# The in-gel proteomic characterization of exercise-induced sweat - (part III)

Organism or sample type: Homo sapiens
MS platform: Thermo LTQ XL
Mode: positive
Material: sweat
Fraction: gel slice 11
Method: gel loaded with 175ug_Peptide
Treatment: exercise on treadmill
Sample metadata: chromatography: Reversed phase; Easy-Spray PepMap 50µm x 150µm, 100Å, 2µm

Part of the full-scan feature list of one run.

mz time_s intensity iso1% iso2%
791.781 920 3.5e3 - -
713.792 920 3.4e3 - -
654.804 920 3.1e3 - -
639.832 925 6.0e3 - -
697.850 925 4.8e3 - -
814.817 925 4.5e3 - -
875.743 925 3.8e3 - -
1163.668 925 3.8e3 - -
678.785 928 4.3e3 - -
908.740 928 3.6e3 - -
510.822 928 3.4e3 - -
843.748 928 2.6e3 - -
676.790 930 3.2e3 - -
873.714 930 2.6e3 - -
1092.738 932 4.0e3 - -
582.860 932 3.2e3 - -
587.854 934 5.8e3 - -
669.784 934 4.5e3 - -
452.881 934 3.0e3 - -
486.877 934 3.0e3 - -
590.853 935 4.0e3 - -
494.849 936 5.1e3 - -
722.850 936 3.6e3 - -
530.858 936 2.7e3 - -
764.762 937 5.7e3 - -
578.883 937 4.2e3 - -
1114.728 937 4.1e3 - -
408.920 937 3.6e3 - -
361.025 937 2.9e3 - -
474.885 937 2.9e3 - -
693.806 941 3.6e3 - -
724.813 943 5.6e3 - -
540.815 943 5.2e3 - -
506.835 943 3.9e3 - -
660.876 943 2.6e3 - -
745.788 945 5.0e3 - -
683.742 945 4.1e3 - -
846.750 945 3.2e3 - -
709.816 950 4.2e3 - -
374.854 950 3.1e3 - -
654.807 950 2.3e3 - -
614.810 952 5.4e3 - -
756.802 952 3.7e3 - -
570.827 953 4.7e3 - -
900.737 953 4.4e3 - -
844.816 953 3.7e3 - -
587.792 954 4.7e3 - -
580.864 954 3.8e3 - -
568.871 954 3.0e3 - -
452.881 957 3.5e3 - -
696.787 962 4.3e3 - -
881.762 962 3.5e3 - -
749.762 966 3.6e3 - -
470.886 966 2.7e3 - -
442.847 967 4.8e3 - -
713.874 969 5.5e3 - -
470.874 969 4.0e3 - -
524.900 969 2.7e3 - -
374.904 974 3.5e3 - -
713.793 974 3.4e3 - -
425.959 974 3.3e3 - -
582.802 974 3.2e3 - -
515.891 974 2.7e3 - -
569.824 979 4.6e3 - -
859.781 979 3.3e3 - -
857.740 979 2.9e3 - -
881.724 979 2.5e3 - -
357.067 981 5.3e3 - -
362.853 981 4.0e3 - -
487.823 981 2.8e3 - -
461.850 982 3.5e3 - -
709.815 986 5.7e3 - -
634.804 986 3.9e3 - -
631.799 986 3.2e3 - -
542.810 988 3.5e3 - -
567.833 988 2.9e3 - -
1521.796 989 3.8e3 - -
590.853 989 3.3e3 - -
486.877 989 2.7e3 - -
600.864 990 4.0e3 - -
431.917 992 3.8e3 - -
683.743 992 3.1e3 - -
468.911 992 2.9e3 - -
464.889 996 3.5e3 - -
642.832 996 1.9e3 - -
540.815 1000 3.1e3 - -
713.874 1000 2.7e3 - -
619.806 1003 4.6e3 - -
587.790 1003 3.3e3 - -
665.808 1007 3.7e3 - -
630.783 1008 3.5e3 - -
503.107 1008 2.6e3 - -
702.804 1008 2.3e3 - -
470.874 1011 4.2e3 - -
361.026 1014 3.0e3 - -
468.911 1016 4.1e3 - -
556.888 1016 4.0e3 - -
775.807 1016 3.0e3 - -
496.881 1016 3.0e3 - -
432.896 1016 2.9e3 - -
645.789 1016 2.8e3 - -
577.899 1017 4.2e3 - -
772.769 1017 3.9e3 - -
458.817 1018 2.1e3 - -
808.744 1020 3.2e3 - -
631.799 1020 2.7e3 - -
672.769 1020 2.5e3 - -
515.830 1020 2.3e3 - -
550.770 1020 2.2e3 - -
412.909 1022 4.3e3 - -
723.767 1022 2.8e3 - -
761.760 1025 3.9e3 - -
848.794 1025 3.4e3 - -
700.772 1025 2.4e3 - -
671.767 1025 2.1e3 - -
735.364 1027 3.6e3 - -
553.855 1027 3.2e3 - -
400.861 1027 2.6e3 - -
620.828 1030 2.6e3 - -
547.843 1033 3.7e3 - -
442.908 1034 5.6e3 - -
801.782 1034 4.1e3 - -
570.827 1035 4.6e3 - -
968.799 1035 3.6e3 - -
645.789 1035 3.6e3 - -
539.288 1035 3.5e3 - -
421.862 1035 2.9e3 - -
598.869 1036 3.7e3 - -
575.259 1036 3.7e3 - -
822.396 1036 3.7e3 - -
842.777 1037 3.9e3 - -
720.812 1037 3.1e3 - -
962.780 1037 3.0e3 - -
567.833 1037 2.6e3 - -
412.909 1039 4.3e3 - -
654.805 1039 3.1e3 - -
374.904 1039 2.8e3 - -
431.918 1040 2.4e3 - -
586.876 1042 3.2e3 - -
554.281 1043 5.9e3 - -
356.894 1043 3.8e3 - -
370.883 1043 3.7e3 - -
749.765 1043 2.5e3 - -
494.849 1044 4.0e3 - -
748.788 1044 3.8e3 - -
606.772 1044 3.8e3 - -
702.864 1044 2.7e3 - -
823.765 1046 4.2e3 - -
625.784 1046 3.2e3 - -
503.108 1046 2.7e3 - -
452.881 1049 3.6e3 - -
560.812 1049 3.5e3 - -
724.811 1049 3.5e3 - -
561.875 1049 2.5e3 - -
496.881 1049 2.5e3 - -
498.828 1050 3.9e3 - -
677.264 1050 3.1e3 - -
461.848 1050 2.6e3 - -
560.298 1051 6.2e3 - -
352.898 1051 3.3e3 - -
519.301 1051 2.6e3 - -
381.211 1053 4.4e3 - -
361.026 1053 3.3e3 - -
581.276 1053 3.3e3 - -
556.887 1053 2.9e3 - -
712.820 1055 3.8e3 - -
674.852 1055 3.1e3 - -
557.831 1055 3.0e3 - -
591.232 1056 5.2e3 - -
569.825 1056 4.2e3 - -
801.783 1056 3.1e3 - -
606.772 1057 3.3e3 - -
366.932 1058 3.2e3 - -
577.899 1060 4.9e3 - -
517.844 1060 3.3e3 - -
477.280 1061 5.6e3 - -
381.868 1061 1.9e3 - -
587.854 1062 4.6e3 - -
823.765 1062 3.6e3 - -
425.901 1062 2.1e3 - -
498.828 1063 3.3e3 - -
764.760 1063 3.1e3 - -
639.833 1065 4.3e3 - -
690.255 1065 3.0e3 - -
461.850 1065 2.7e3 - -
590.224 1067 3.1e3 - -
487.824 1067 2.5e3 - -
442.847 1067 2.3e3 - -
432.896 1067 4.5e3 - -
590.852 1067 2.8e3 - -
754.805 1067 2.8e3 - -
695.269 1067 2.5e3 - -
470.873 1069 4.1e3 - -
620.827 1069 4.0e3 - -
587.791 1069 3.9e3 - -
392.909 1069 3.5e3 - -
478.263 1069 2.9e3 - -
604.219 1072 4.3e3 - -
665.807 1072 2.8e3 - -
669.784 1072 2.3e3 - -
